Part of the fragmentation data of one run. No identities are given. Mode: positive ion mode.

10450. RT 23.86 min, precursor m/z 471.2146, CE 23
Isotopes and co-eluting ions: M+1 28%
137.977 (17), 140.009 (18), 176.111 (19), 202.066 (36), 298.224 (19), 316.129 (18), 331.960 (17), 384.266 (18), 471.214 (100)

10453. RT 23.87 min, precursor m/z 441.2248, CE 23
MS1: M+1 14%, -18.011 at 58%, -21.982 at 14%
104.020 (3), 140.181 (3), 140.884 (4), 390.411 (3), 441.224 (100)

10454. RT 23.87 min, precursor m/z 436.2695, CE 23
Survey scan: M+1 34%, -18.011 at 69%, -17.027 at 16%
51.074 (29), 97.946 (25), 203.792 (28), 216.115 (28), 228.961 (100), 275.828 (30), 417.964 (28)

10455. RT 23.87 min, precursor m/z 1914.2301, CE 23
167.082 (22), 202.089 (40), 228.966 (100), 330.008 (21), 450.629 (20), 732.699 (26), 1312.013 (24)

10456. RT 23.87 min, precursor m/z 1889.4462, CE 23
183.740 (59), 202.089 (100), 202.440 (60), 221.977 (69), 352.659 (61), 401.299 (49), 505.673 (66), 850.177 (61), 1324.062 (65)

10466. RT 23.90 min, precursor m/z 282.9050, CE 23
73.086 (17), 95.909 (14), 95.922 (16), 166.155 (15), 200.906 (13), 202.078 (100), 228.962 (17), 246.013 (16)

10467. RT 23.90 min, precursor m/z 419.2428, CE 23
82.239 (14), 94.133 (13), 99.559 (13), 120.229 (15), 202.078 (100), 202.276 (14), 203.082 (23), 255.416 (14), 374.998 (14)

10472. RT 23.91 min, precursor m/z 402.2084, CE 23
66.926 (20), 66.984 (18), 71.934 (20), 98.050 (20), 106.004 (24), 197.804 (19), 202.078 (100), 202.248 (21), 239.045 (22), 309.217 (20), 319.114 (23), 379.109 (24)

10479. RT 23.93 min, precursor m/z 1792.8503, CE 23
176.950 (23), 202.078 (100), 284.027 (26), 322.134 (24), 380.343 (23), 437.024 (22), 443.680 (22), 457.277 (22), 572.820 (22), 1751.484 (30)

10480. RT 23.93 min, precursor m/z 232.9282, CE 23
66.932 (15), 83.955 (17), 126.083 (18), 201.215 (16), 202.078 (100)

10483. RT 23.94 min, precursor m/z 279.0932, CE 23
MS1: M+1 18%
56.644 (4), 64.468 (4), 99.520 (5), 125.985 (4), 137.586 (4), 202.464 (4), 203.107 (4), 279.093 (100)

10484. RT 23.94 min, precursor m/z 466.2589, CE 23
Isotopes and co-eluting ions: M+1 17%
50.265 (100), 51.232 (73), 57.337 (72), 57.559 (73), 72.496 (70), 74.006 (66), 83.267 (72), 117.884 (65), 203.071 (71), 211.415 (65), 276.598 (77), 326.622 (71), 390.605 (73)

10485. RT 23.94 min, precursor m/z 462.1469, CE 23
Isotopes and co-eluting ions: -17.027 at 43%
88.978 (100), 214.965 (97), 292.910 (74), 352.894 (80)

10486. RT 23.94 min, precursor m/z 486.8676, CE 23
66.532 (86), 67.601 (97), 73.255 (91), 89.436 (92), 189.735 (100), 225.794 (84), 240.102 (89), 318.261 (84)

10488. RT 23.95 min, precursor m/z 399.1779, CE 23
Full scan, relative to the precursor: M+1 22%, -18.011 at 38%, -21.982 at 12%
78.989 (2), 88.978 (2), 123.962 (2), 199.022 (2), 228.968 (3), 339.065 (2), 396.677 (2), 399.177 (100)

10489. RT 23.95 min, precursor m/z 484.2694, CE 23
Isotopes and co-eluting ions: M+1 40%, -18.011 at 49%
89.054 (31), 123.102 (33), 188.981 (32), 332.095 (33), 346.126 (34), 355.200 (35), 484.276 (100)

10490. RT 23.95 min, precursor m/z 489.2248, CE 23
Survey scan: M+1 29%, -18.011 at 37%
65.074 (5), 89.955 (5), 102.897 (5), 136.060 (6), 228.969 (8), 307.279 (6), 489.225 (100)

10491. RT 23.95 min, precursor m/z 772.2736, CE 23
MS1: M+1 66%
154.107 (81), 180.108 (86), 264.042 (100), 476.094 (96), 675.039 (85)

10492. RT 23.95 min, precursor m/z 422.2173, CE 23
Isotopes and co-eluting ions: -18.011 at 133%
63.021 (88), 86.971 (100), 169.815 (95), 171.097 (90), 362.291 (91)

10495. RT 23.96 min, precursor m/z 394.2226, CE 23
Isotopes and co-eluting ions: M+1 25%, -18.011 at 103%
51.015 (79), 51.976 (74), 129.859 (77), 153.901 (73), 161.139 (75), 171.855 (86), 228.964 (100), 338.341 (81)

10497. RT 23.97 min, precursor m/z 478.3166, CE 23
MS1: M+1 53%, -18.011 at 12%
53.068 (50), 126.990 (47), 202.089 (100), 260.082 (48), 322.877 (43), 345.072 (49), 461.676 (51)

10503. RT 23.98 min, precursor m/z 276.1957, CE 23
55.035 (64), 77.943 (64), 163.033 (68), 240.788 (66), 276.197 (100)

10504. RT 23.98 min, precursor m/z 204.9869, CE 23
63.020 (15), 88.978 (17), 120.158 (15), 136.898 (15), 138.158 (17), 202.089 (33), 204.987 (100)

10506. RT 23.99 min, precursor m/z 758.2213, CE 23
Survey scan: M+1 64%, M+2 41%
149.045 (10), 221.085 (13), 225.043 (9), 225.157 (5), 239.095 (15), 281.051 (27), 295.102 (9), 299.062 (100), 314.168 (5), 341.018 (11), 355.069 (41), 359.028 (31), 415.036 (47), 429.088 (54), 503.108 (48), 664.588 (5)

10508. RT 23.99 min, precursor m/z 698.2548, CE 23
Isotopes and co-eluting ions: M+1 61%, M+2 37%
93.905 (70), 170.062 (75), 266.757 (71), 322.985 (100), 407.445 (74), 642.204 (85)

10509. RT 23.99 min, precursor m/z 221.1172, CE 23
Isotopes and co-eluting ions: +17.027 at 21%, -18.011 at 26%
88.960 (5), 90.977 (33), 158.874 (6), 221.117 (100)

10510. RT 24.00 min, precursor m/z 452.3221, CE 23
51.921 (77), 83.024 (90), 118.114 (89), 124.896 (86), 296.700 (85), 321.768 (100), 359.424 (95), 400.870 (88)

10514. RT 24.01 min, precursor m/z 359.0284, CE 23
50.603 (87), 54.115 (82), 56.616 (79), 63.962 (74), 66.255 (80), 81.838 (82), 104.302 (83), 156.891 (86), 228.964 (100), 268.637 (76)

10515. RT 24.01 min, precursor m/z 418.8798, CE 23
63.620 (81), 74.026 (75), 75.700 (71), 78.670 (66), 87.234 (72), 88.978 (91), 94.559 (67), 105.774 (69), 123.561 (71), 155.674 (84), 228.968 (100), 409.591 (85)

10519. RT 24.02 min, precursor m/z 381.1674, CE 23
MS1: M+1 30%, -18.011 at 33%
119.889 (6), 262.720 (5), 295.275 (6), 353.981 (6), 381.167 (100)

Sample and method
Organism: Homo sapiens
Acquired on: Thermo Orbitrap Exploris 240
Preparation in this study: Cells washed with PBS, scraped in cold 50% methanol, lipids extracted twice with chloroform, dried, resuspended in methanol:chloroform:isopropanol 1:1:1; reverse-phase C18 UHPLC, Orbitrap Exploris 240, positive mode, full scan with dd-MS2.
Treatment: mock infection
Material: cultured fibroblast cells
Time: 24 hours post infection
Strain: HFF-hTERT fibroblasts
Run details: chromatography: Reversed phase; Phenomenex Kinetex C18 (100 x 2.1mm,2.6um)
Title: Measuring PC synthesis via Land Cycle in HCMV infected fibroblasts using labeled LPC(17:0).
